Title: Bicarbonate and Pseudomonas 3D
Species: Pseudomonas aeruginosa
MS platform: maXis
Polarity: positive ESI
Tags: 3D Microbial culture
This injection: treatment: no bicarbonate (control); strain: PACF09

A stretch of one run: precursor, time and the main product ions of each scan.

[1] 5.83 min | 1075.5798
(575.282,100)
(557.275,41)
(816.431,39)
(576.281,38)
(260.165,24)
(558.277,21)
(817.433,13)
(195.049,13)
(814.474,12)
(573.287,12)

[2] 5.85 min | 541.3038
(282.146,100)
(284.162,23)
(260.165,18)
(283.149,18)
(396.969,12)
(490.014,11)
(257.068,11)
(197.014,10)
(281.170,10)
(434.224,10)

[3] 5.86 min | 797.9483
(282.144,100)
(260.164,74)
(557.271,18)
(258.178,13)
(283.149,12)
(541.303,11)
(575.284,9)
(559.366,9)
(282.188,8)
(576.272,8)

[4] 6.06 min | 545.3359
(286.180,100)
(287.182,24)
(288.187,15)
(260.171,6)
(308.156,5)
(453.982,5)
(277.178,4)
(270.063,4)
(348.929,4)
(88.884,4)

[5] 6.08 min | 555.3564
(286.179,100)
(270.184,76)
(287.186,33)
(293.178,18)
(271.192,17)
(377.113,14)
(198.093,12)
(202.090,12)
(305.131,11)
(142.959,11)

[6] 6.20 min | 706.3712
(437.192,100)
(438.198,49)
(532.995,12)
(453.195,11)
(437.245,11)
(456.862,10)
(354.192,10)
(640.309,10)
(184.071,10)
(573.201,10)

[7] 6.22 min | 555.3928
(284.200,100)
(272.201,86)
(285.203,29)
(273.207,19)
(282.186,11)
(286.187,10)
(274.207,9)
(295.186,8)
(270.181,7)
(284.246,6)

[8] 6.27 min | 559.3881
(288.195,100)
(272.201,96)
(273.203,25)
(289.199,23)
(270.185,19)
(271.189,4)
(274.206,3)
(447.084,2)

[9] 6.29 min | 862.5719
(288.196,100)
(289.198,41)
(174.130,12)
(472.796,11)
(382.922,11)
(475.198,10)
(292.291,10)
(749.335,10)
(307.191,9)
(607.550,9)

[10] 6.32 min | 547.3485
(288.197,100)
(272.205,16)
(260.161,13)
(261.170,13)
(133.969,10)
(130.077,9)
(276.153,9)
(175.096,9)
(263.156,9)
(406.162,9)

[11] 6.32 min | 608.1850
(367.037,100)
(608.183,97)
(491.158,46)
(349.023,44)
(260.163,27)
(305.043,25)
(505.113,25)
(564.189,25)
(369.024,22)
(504.182,20)

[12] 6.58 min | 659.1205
(281.139,100)
(659.117,26)
(282.140,24)
(197.045,21)
(210.050,12)
(281.187,11)
(400.963,11)
(514.093,9)
(168.025,8)
(198.042,7)

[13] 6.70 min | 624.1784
(622.028,100)
(199.134,15)
(477.979,15)
(455.971,13)
(347.368,13)
(516.205,13)
(351.958,13)
(107.049,12)
(341.113,12)
(476.003,12)

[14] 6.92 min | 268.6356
(186.093,100)
(184.074,95)
(123.116,63)
(79.057,46)
(53.977,45)
(81.069,42)
(109.070,42)
(231.118,40)
(210.076,39)
(109.103,38)

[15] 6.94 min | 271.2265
(159.068,100)
(175.062,89)
(184.077,77)
(172.074,52)
(146.059,41)
(147.067,38)
(188.069,37)
(186.057,34)
(185.084,24)
(202.087,23)

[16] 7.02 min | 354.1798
(336.326,100)
(337.330,59)
(265.250,20)
(298.220,20)
(135.119,17)
(215.175,15)
(242.171,14)
(263.233,14)
(137.135,14)
(333.160,14)

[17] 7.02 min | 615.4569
(300.231,100)
(316.227,91)
(319.224,70)
(321.204,25)
(301.238,25)
(317.228,25)
(153.125,22)
(298.216,16)
(239.084,14)
(299.225,12)

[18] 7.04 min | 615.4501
(300.232,100)
(316.228,77)
(301.236,34)
(317.230,30)
(298.217,27)
(319.226,13)
(153.138,10)
(164.917,8)
(172.100,8)
(322.747,8)

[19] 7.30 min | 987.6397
(494.322,100)
(495.326,31)
(353.306,24)
(476.311,22)
(688.416,20)
(433.261,19)
(496.410,18)
(164.922,14)
(326.985,14)
(433.297,14)

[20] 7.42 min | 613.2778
(335.126,100)
(301.142,56)
(336.129,33)
(335.212,22)
(302.148,17)
(335.244,15)
(337.207,15)
(288.195,13)
(333.238,12)
(130.050,10)

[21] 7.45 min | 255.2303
(186.055,100)
(175.061,33)
(188.076,25)
(200.071,19)
(186.085,17)
(167.115,16)
(131.054,16)
(199.061,16)
(158.998,15)
(125.091,15)

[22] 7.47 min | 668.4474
(390.297,100)
(391.303,28)
(301.142,18)
(391.247,7)
(184.076,6)
(392.303,6)
(371.213,4)
(115.088,4)
(613.288,4)
(287.849,4)

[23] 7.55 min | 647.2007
(260.165,100)
(406.050,73)
(645.198,70)
(647.198,64)
(644.197,52)
(404.051,34)
(555.105,30)
(405.055,28)
(559.101,28)
(388.038,26)

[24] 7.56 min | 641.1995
(260.164,100)
(403.056,69)
(404.052,57)
(555.107,41)
(641.204,40)
(556.101,40)
(402.048,31)
(400.057,30)
(554.114,26)
(627.192,23)

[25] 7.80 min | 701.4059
(184.074,100)
(701.413,47)
(409.285,26)
(555.348,13)
(377.274,12)
(333.110,11)
(605.546,10)
(315.106,10)
(686.545,9)
(407.305,9)

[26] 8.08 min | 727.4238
(727.424,100)
(315.105,40)
(435.305,31)
(531.279,22)
(581.370,21)
(436.314,19)
(582.354,16)
(267.264,16)
(361.229,15)
(582.391,14)

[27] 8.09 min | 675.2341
(675.233,100)
(672.235,50)
(260.164,45)
(673.232,33)
(404.050,32)
(288.194,29)
(558.097,27)
(406.059,27)
(556.105,26)
(405.061,20)

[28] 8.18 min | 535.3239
(535.324,100)
(107.087,19)
(86.099,15)
(227.203,14)
(184.078,14)
(424.701,13)
(199.166,13)
(165.111,12)
(325.280,12)
(355.169,12)

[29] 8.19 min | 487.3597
(487.362,100)
(322.186,11)
(148.834,10)
(94.070,9)
(190.103,9)
(207.100,8)
(375.158,8)
(382.396,8)
(381.018,8)
(261.135,8)

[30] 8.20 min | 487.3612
(487.359,100)
(209.078,19)
(352.189,17)
(331.291,15)
(315.153,15)
(208.048,14)
(163.148,13)
(172.048,13)
(484.305,13)
(132.094,12)

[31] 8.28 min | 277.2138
(175.061,100)
(149.022,60)
(176.062,56)
(147.068,43)
(202.086,24)
(163.059,19)
(275.185,19)
(146.059,18)
(188.070,17)
(119.091,16)

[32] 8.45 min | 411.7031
(411.700,100)
(123.116,27)
(125.002,27)
(300.136,26)
(209.116,22)
(397.698,22)
(333.120,22)
(328.219,21)
(97.097,21)
(373.279,20)

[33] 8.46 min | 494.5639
(494.563,100)
(256.288,13)
(123.085,13)
(229.125,13)
(157.094,13)
(367.879,13)
(459.824,12)
(86.097,12)
(266.134,12)
(184.073,11)

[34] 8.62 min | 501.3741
(501.374,100)
(145.171,8)
(367.196,8)
(171.134,8)
(175.086,8)
(111.114,7)
(83.868,7)
(264.933,7)
(95.086,7)
(343.190,7)

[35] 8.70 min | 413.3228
(413.320,100)
(264.271,17)
(356.294,13)
(151.032,11)
(260.157,11)
(299.130,9)
(184.064,8)
(98.065,8)
(264.092,8)
(121.097,8)

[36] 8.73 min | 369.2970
(324.323,100)
(369.294,46)
(184.070,28)
(325.325,28)
(95.083,26)
(327.231,24)
(81.071,23)
(107.092,22)
(97.095,22)
(106.082,21)

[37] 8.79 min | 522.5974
(522.596,100)
(381.325,18)
(151.008,13)
(398.813,13)
(126.069,12)
(265.172,12)
(184.075,12)
(503.428,12)
(257.266,12)
(124.090,12)

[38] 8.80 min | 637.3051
(581.241,100)
(393.093,66)
(582.245,61)
(637.301,53)
(525.179,47)
(337.019,31)
(469.108,31)
(583.244,24)
(526.184,22)
(147.116,22)

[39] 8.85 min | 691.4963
(691.495,100)
(333.262,11)
(551.500,7)
(177.108,7)
(121.099,6)
(184.063,6)
(231.055,6)
(277.211,6)
(346.206,6)
(373.178,6)

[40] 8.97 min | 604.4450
(604.445,100)
(321.244,26)
(429.342,25)
(271.086,22)
(333.251,22)
(179.030,21)
(130.911,21)
(159.964,21)
(184.073,21)
(332.279,21)

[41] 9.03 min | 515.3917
(515.392,100)
(473.319,11)
(217.069,9)
(340.999,8)
(121.082,8)
(361.301,8)
(295.159,8)
(270.864,8)
(377.283,8)
(139.027,8)

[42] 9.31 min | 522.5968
(522.596,100)
(184.073,9)
(332.265,7)
(448.725,6)
(242.174,5)
(381.330,5)
(230.089,5)
(322.986,5)
(383.314,5)
(268.302,5)

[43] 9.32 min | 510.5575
(508.551,100)
(254.284,90)
(465.310,77)
(95.092,67)
(350.331,63)
(151.164,58)
(191.030,54)
(286.304,54)
(140.070,53)
(151.083,52)

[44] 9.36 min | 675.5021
(675.502,100)
(152.116,16)
(672.592,16)
(133.091,15)
(95.090,15)
(138.066,15)
(295.132,15)
(315.302,14)
(337.226,14)
(123.118,13)

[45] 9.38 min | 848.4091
(848.413,100)
(661.610,32)
(184.071,32)
(662.605,14)
(792.350,11)
(149.130,10)
(129.012,10)
(846.419,10)
(392.306,9)
(71.978,9)

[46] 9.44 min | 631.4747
(631.475,100)
(217.077,14)
(260.168,10)
(322.236,10)
(269.250,9)
(314.201,9)
(125.078,9)
(266.718,9)
(473.318,9)
(125.062,9)

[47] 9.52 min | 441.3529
(441.354,100)
(438.500,23)
(326.302,19)
(439.512,16)
(187.141,12)
(139.111,11)
(148.115,11)
(198.053,11)
(253.223,11)
(271.240,10)

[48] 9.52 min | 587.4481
(587.446,100)
(369.356,19)
(277.183,17)
(532.950,17)
(292.137,16)
(334.413,16)
(132.110,15)
(305.208,15)
(413.300,15)
(240.152,14)

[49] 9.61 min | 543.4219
(543.420,100)
(124.087,13)
(160.095,10)
(155.087,9)
(254.252,9)
(191.187,9)
(407.393,9)
(450.389,8)
(289.229,8)
(353.238,8)

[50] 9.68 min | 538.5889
(538.590,100)
(536.598,32)
(520.579,24)
(282.321,20)
(105.070,19)
(435.302,18)
(536.561,17)
(266.300,17)
(101.068,17)
(95.088,16)

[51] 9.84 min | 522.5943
(522.594,100)
(520.407,5)
(223.101,5)
(83.086,4)
(101.073,4)
(148.078,4)
(212.127,4)
(270.314,4)
(381.321,4)
(135.113,4)

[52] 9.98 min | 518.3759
(361.191,100)
(417.255,47)
(362.197,38)
(473.317,35)
(305.124,29)
(363.190,25)
(249.064,20)
(260.164,16)
(418.261,15)
(474.332,12)

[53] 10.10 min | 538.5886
(538.588,100)
(536.607,33)
(536.319,23)
(260.168,21)
(408.786,20)
(283.317,19)
(168.067,18)
(282.275,18)
(121.099,15)
(274.214,14)

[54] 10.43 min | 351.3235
(284.296,100)
(312.330,25)
(349.314,25)
(88.072,22)
(158.147,21)
(349.183,19)
(75.063,17)
(95.050,17)
(267.232,16)
(169.081,16)

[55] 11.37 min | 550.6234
(550.625,100)
(508.545,51)
(509.552,18)
(270.243,14)
(271.132,13)
(296.177,12)
(487.460,12)
(259.096,12)
(430.166,12)
(107.966,12)

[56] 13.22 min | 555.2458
(268.062,100)
(309.088,47)
(270.060,45)
(311.087,27)
(226.948,18)
(269.059,16)
(165.119,14)
(133.092,11)
(134.091,11)
(310.082,10)

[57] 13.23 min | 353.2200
(230.141,100)
(172.088,73)
(270.057,43)
(148.087,36)
(188.989,34)
(213.114,25)
(231.143,23)
(254.142,22)
(230.015,20)
(295.157,19)

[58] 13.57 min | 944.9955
(535.527,100)
(795.379,92)
(801.383,92)
(612.338,81)
(229.992,73)
(243.078,68)
(269.035,68)
(756.091,67)
(261.263,63)
(782.660,62)

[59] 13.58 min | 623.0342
(623.028,100)
(405.105,60)
(545.170,54)
(540.003,48)
(493.376,47)
(477.214,44)
(290.062,42)
(317.016,41)
(479.980,40)
(124.077,40)

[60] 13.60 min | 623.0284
(623.023,100)
(183.932,63)
(397.832,63)
(386.926,60)
(292.953,51)
(551.285,51)
(393.964,51)
(330.817,47)
(388.715,47)
(521.638,43)

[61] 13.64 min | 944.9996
(944.998,100)
(786.184,93)
(888.746,88)
(803.979,80)
(860.512,73)
(855.284,72)
(875.204,72)
(918.417,72)
(791.275,69)
(308.935,66)
